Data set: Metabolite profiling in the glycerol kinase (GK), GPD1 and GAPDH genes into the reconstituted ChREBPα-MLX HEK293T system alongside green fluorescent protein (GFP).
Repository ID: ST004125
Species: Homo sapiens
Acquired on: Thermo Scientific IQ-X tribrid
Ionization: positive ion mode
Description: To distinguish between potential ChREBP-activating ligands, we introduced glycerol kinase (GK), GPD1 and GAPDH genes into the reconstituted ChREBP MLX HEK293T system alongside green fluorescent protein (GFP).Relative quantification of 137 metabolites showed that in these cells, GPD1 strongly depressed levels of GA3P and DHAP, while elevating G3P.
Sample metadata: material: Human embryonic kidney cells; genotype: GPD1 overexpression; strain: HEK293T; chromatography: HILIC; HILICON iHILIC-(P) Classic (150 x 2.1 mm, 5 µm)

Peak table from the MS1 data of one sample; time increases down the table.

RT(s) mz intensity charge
358 331.162 5.8e4 -
358 416.165 4.1e4 -
360 118.081 4.9e5 -
360 158.118 4.4e5 1
360 163.054 3.3e5 -
360 196.064 1.6e5 -
360 80.050 1.2e5 -
360 197.054 1.1e5 -
360 73.078 9.3e4 -
360 213.028 9.3e4 -
361 160.133 1.2e5 -
361 132.066 7.5e4 -
363 182.048 6.2e5 -
363 155.082 6.4e4 -
364 81.045 5.9e5 -
364 146.980 5.8e5 -
364 116.059 5.6e5 -
364 115.742 5.1e5 -
364 116.401 5.1e5 -
364 289.238 4.2e5 -
364 147.076 3.9e5 -
366 116.081 7.2e5 -
366 116.087 3.9e5 -
366 116.055 2.8e5 -
366 258.109 2.6e5 -
366 116.045 2.2e5 -
366 601.335 1.9e5 -
366 432.139 1.9e5 -
366 262.091 1.6e5 -
366 406.183 1.5e5 -
367 98.060 1.4e5 -
370 154.027 4.2e5 -
370 160.035 3.8e5 -
370 322.055 3.6e5 -
370 250.082 2.9e5 -
370 261.145 2.7e5 -
370 142.086 1.9e5 -
370 284.099 1.8e5 -
370 219.019 1.3e5 -
372 128.071 5.4e5 -
372 266.055 2.7e5 -
372 247.129 1.6e5 -
373 250.051 5.8e5 -
373 208.048 5.4e5 -
373 327.159 5.4e5 -
373 194.118 2.4e5 -
373 662.061 1.8e5 -
373 103.956 8.8e4 -
374 259.075 6.7e5 -
374 146.093 6.0e5 -
374 143.082 3.6e5 -
374 501.055 2.9e5 -
374 218.114 2.8e5 -
374 192.075 2.1e5 -
374 112.896 1.9e5 -
374 243.134 1.7e5 -
374 206.102 1.6e5 -
374 275.124 1.5e5 -
374 391.055 1.4e5 -
374 171.090 1.4e5 -
376 144.102 4.4e5 -
376 184.074 2.3e5 -
376 189.124 9.9e4 -
377 203.139 7.0e5 -
377 99.044 3.5e5 -
377 163.060 2.4e5 -
377 159.051 2.0e5 -
377 230.114 1.9e5 -
377 234.079 1.7e5 -
377 172.133 9.0e4 -
377 101.023 6.6e4 -
377 126.055 5.9e4 -
377 304.151 4.9e4 -
377 202.144 4.1e4 -
379 146.081 6.5e5 -
379 152.071 6.3e5 1
379 97.028 5.5e5 -
379 133.061 5.2e5 -
379 168.066 2.5e5 -
379 115.050 1.9e5 -
379 186.076 1.7e5 -
379 100.076 1.1e5 -
379 109.029 7.3e4 -
379 174.076 7.2e4 -
379 232.044 6.2e4 -
379 325.140 5.6e4 -
379 105.090 4.7e4 -
379 363.134 4.0e4 -
380 172.097 6.2e5 1
380 278.124 4.8e5 1
380 244.130 3.3e5 -
380 260.113 1.6e5 -
380 386.114 1.5e5 -
380 293.081 8.4e4 -
380 388.129 7.4e4 -
380 240.085 4.9e4 -
382 152.983 5.8e4 -
382 154.980 4.0e4 -
383 203.103 5.4e5 1
383 786.165 4.7e5 1
383 157.025 2.1e5 -
383 378.097 9.3e4 -
383 153.041 7.9e4 -
383 285.083 5.2e4 -
385 244.095 6.5e5 -
385 130.050 5.9e5 -
385 344.135 5.8e5 1
385 499.058 5.5e5 -
385 338.051 5.4e5 -
385 446.055 4.7e5 -
385 285.048 4.6e5 -
385 340.048 4.2e5 -
385 501.055 4.1e5 -
385 290.117 4.0e5 1
385 444.058 3.9e5 -
385 607.062 3.9e5 -
385 220.118 3.8e5 1
385 552.062 3.5e5 -
385 553.060 3.5e5 -
385 287.045 3.1e5 -
385 359.103 2.9e5 -
385 336.054 2.7e5 -
385 658.067 2.6e5 -
385 181.038 2.6e5 -
385 503.052 2.5e5 -
385 144.066 2.4e5 -
385 283.050 2.4e5 -
385 155.011 2.3e5 -
385 660.065 2.3e5 -
385 448.052 2.3e5 -
385 662.062 1.9e5 -
385 874.075 1.8e5 1
385 495.064 1.8e5 -
385 121.966 1.7e5 -
385 550.064 1.6e5 -
385 274.093 1.5e5 -
385 342.045 1.5e5 -
385 393.052 1.5e5 -
385 555.057 1.4e5 -
385 202.083 1.4e5 -
385 442.061 1.3e5 -
385 551.063 1.3e5 -
385 556.056 1.3e5 -
385 148.061 1.3e5 -
385 141.066 1.2e5 -
385 871.079 1.2e5 -
385 177.087 1.1e5 -
385 450.049 1.0e5 -
385 733.998 1.0e5 -
385 732.001 9.4e4 -
385 289.041 9.2e4 -
385 664.059 8.9e4 -
385 88.064 8.5e4 -
385 185.165 8.4e4 -
385 505.049 8.3e4 -
385 183.044 8.1e4 -
385 395.049 7.9e4 -
385 181.061 7.6e4 -
385 371.317 7.5e4 -
385 79.229 7.1e4 -
385 141.999 6.8e4 -
385 325.107 6.6e4 -
385 243.109 6.2e4 -
385 79.007 6.2e4 -
385 200.184 5.6e4 -
385 339.049 5.5e4 -
385 71.037 5.3e4 -
385 723.053 5.0e4 -
385 79.451 5.0e4 -
385 166.098 4.9e4 -
385 389.057 4.8e4 -
385 88.039 4.8e4 -
385 142.061 4.6e4 -
385 79.009 4.4e4 -
385 128.046 4.0e4 -
385 96.045 3.9e4 -
385 262.129 3.8e4 -
385 207.124 3.7e4 -
385 113.035 3.6e4 -
385 123.079 3.6e4 -
385 234.041 3.6e4 -
386 204.087 3.7e5 -
386 163.072 2.4e5 -
386 222.098 2.1e5 -
386 239.139 1.5e5 -
386 153.066 1.0e5 -
386 212.165 5.7e4 -
386 279.047 5.5e4 -
388 229.155 7.3e5 1
388 254.070 6.9e5 -
388 230.114 5.4e5 -
388 410.178 3.9e5 1
388 186.088 3.9e5 -
388 86.060 3.4e5 -
388 152.082 3.0e5 -
388 98.984 2.5e5 -
388 190.083 2.5e5 -
388 259.129 2.4e5 -
388 187.072 2.4e5 -
388 279.101 2.1e5 -
388 417.210 2.0e5 -
388 217.119 2.0e5 -
388 270.120 1.9e5 -
388 451.205 1.7e5 -
388 234.109 1.2e5 -
388 202.108 1.1e5 -
388 265.086 1.1e5 -
388 109.076 1.0e5 -
388 150.055 1.0e5 -
388 96.068 9.7e4 -
388 273.091 9.4e4 -
388 158.081 9.3e4 -
388 167.090 8.0e4 -
388 288.204 7.1e4 -
388 122.027 6.4e4 -
388 260.125 6.3e4 -
388 183.076 4.8e4 -
388 269.108 4.4e4 -
388 344.146 4.2e4 -
389 176.092 6.4e5 -
389 275.135 5.0e5 -
389 171.090 2.8e5 -
389 126.092 2.7e5 -
389 306.077 1.8e5 -
389 84.081 1.6e5 -
389 230.104 1.3e5 -
389 287.135 1.0e5 -
389 156.077 9.5e4 -
389 385.256 7.5e4 -
389 310.202 4.6e4 -
392 250.051 6.7e5 -
392 344.092 4.9e5 -
392 266.056 4.8e5 -
392 205.005 3.2e5 -
392 117.068 1.8e5 -
392 202.180 1.7e5 -
394 83.060 5.5e5 -
394 102.091 5.0e5 -
394 264.108 5.0e5 -
394 279.119 3.6e5 -
394 162.658 3.5e5 -
394 194.118 3.1e5 -
394 259.093 2.8e5 -
394 182.191 2.8e5 -
394 161.570 2.7e5 -
394 117.066 2.3e5 -
394 208.170 2.1e5 -
394 221.043 2.0e5 -
394 235.129 2.0e5 -
394 129.066 1.9e5 -
394 388.058 1.7e5 -
394 116.144 1.6e5 -
394 187.127 1.5e5 -
394 103.956 1.4e5 -
395 320.075 6.4e5 -
395 219.098 5.7e5 -
395 224.113 5.4e5 -
395 233.059 3.7e5 -
395 304.100 2.3e5 -
395 168.049 1.6e5 -
395 149.026 1.4e5 -
395 316.151 1.2e5 -
397 134.081 6.7e5 -
397 330.059 1.8e5 -
397 234.098 1.2e5 -
397 319.988 8.1e4 -
398 196.074 2.4e5 -
400 332.096 6.2e5 -
400 87.279 2.0e5 -
400 403.231 1.3e5 -
400 220.064 8.3e4 -
401 147.115 5.5e5 -
401 211.144 4.6e5 1
401 101.060 2.9e5 -
401 161.131 2.4e5 -
401 447.173 2.1e5 -
401 204.098 2.0e5 -
401 145.097 1.9e5 -
401 87.280 1.6e5 -
401 207.627 1.6e5 2
401 171.138 1.6e5 -
401 165.058 1.3e5 -
401 387.074 1.2e5 -
401 253.086 1.2e5 -
401 148.060 9.9e4 -
401 472.241 9.7e4 -
401 146.585 8.4e4 -
401 371.100 7.7e4 -
401 389.215 7.7e4 -
401 171.077 7.6e4 -
401 145.653 7.2e4 -
401 198.209 6.8e4 -
401 133.032 4.8e4 -
401 126.055 4.2e4 -
401 71.069 4.1e4 -
403 371.114 5.5e5 -
403 233.150 1.8e5 -
403 255.108 1.6e5 -
403 116.075 1.6e5 -
403 260.149 1.4e5 -
403 272.134 1.3e5 -
403 242.054 1.2e5 -
403 476.230 1.2e5 -
403 323.064 1.1e5 -
403 295.062 9.9e4 -
403 375.225 9.5e4 -
403 320.146 7.4e4 -
403 167.090 6.0e4 -
403 264.101 3.6e4 -
404 277.090 6.4e5 -
404 250.082 3.0e5 -
404 218.139 9.3e4 -
404 123.040 7.1e4 -
404 123.079 4.9e4 -
404 205.127 4.8e4 -
406 397.257 2.9e5 1
406 130.086 2.8e5 -
406 131.045 2.2e5 -
406 163.072 1.5e5 -
406 84.081 1.3e5 -
406 167.082 1.1e5 -
406 360.141 1.1e5 -
406 298.115 7.6e4 -
406 429.156 7.6e4 -
406 195.123 6.6e4 -
406 172.097 5.8e4 -
406 145.061 4.7e4 -
407 112.076 3.9e5 -
407 197.090 3.8e5 -
407 143.082 3.1e5 -
407 332.076 2.9e5 -
407 168.066 2.8e5 -
407 269.081 2.0e5 -
407 129.102 1.5e5 -
407 119.083 1.2e5 -
407 82.065 8.6e4 -
407 157.097 8.2e4 -
407 210.089 5.7e4 -
407 166.098 5.6e4 -
407 158.081 5.5e4 -
407 365.175 4.9e4 -
407 187.108 4.5e4 -
407 300.203 4.3e4 -
409 116.076 4.1e4 -
411 76.039 6.7e5 -
411 250.051 6.6e5 -
411 184.074 6.6e5 -
411 122.081 6.6e5 -
411 134.081 6.3e5 -
411 290.135 6.0e5 1
411 357.214 5.5e5 -
411 235.075 4.6e5 -
411 216.087 4.6e5 -
411 233.059 4.5e5 -
411 132.077 4.2e5 -
411 100.112 4.2e5 -
411 88.112 4.2e5 -
411 134.027 4.1e5 -
411 342.167 4.1e5 -
411 100.039 4.0e5 -
411 298.097 3.9e5 -
411 286.140 3.8e5 -
411 266.056 3.6e5 -
411 162.076 3.5e5 -
411 99.055 3.4e5 -
411 190.108 3.4e5 -
411 293.081 3.1e5 -
411 294.119 3.0e5 -
411 371.241 2.4e5 -
411 234.077 2.4e5 -
411 352.093 2.2e5 -
411 306.077 2.2e5 -
411 288.203 2.2e5 -
411 74.097 2.1e5 -
411 218.114 2.0e5 -
411 158.154 1.9e5 -
411 150.055 1.9e5 1
411 246.109 1.9e5 -
411 279.094 1.8e5 -
411 95.060 1.8e5 -
411 247.167 1.8e5 -
411 88.076 1.8e5 -
411 299.135 1.7e5 -
411 260.197 1.6e5 -
411 574.095 1.6e5 -
411 328.151 1.5e5 -
411 220.647 1.5e5 -
411 371.316 1.5e5 -
411 101.071 1.5e5 -
411 166.073 1.4e5 -
411 207.124 1.3e5 -
411 163.054 1.3e5 -
411 254.043 1.2e5 -
411 194.154 1.2e5 -
411 239.139 1.2e5 -
411 191.038 1.1e5 -
411 172.153 1.1e5 -
411 246.134 1.1e5 -
411 864.384 1.0e5 -
411 217.155 1.0e5 -
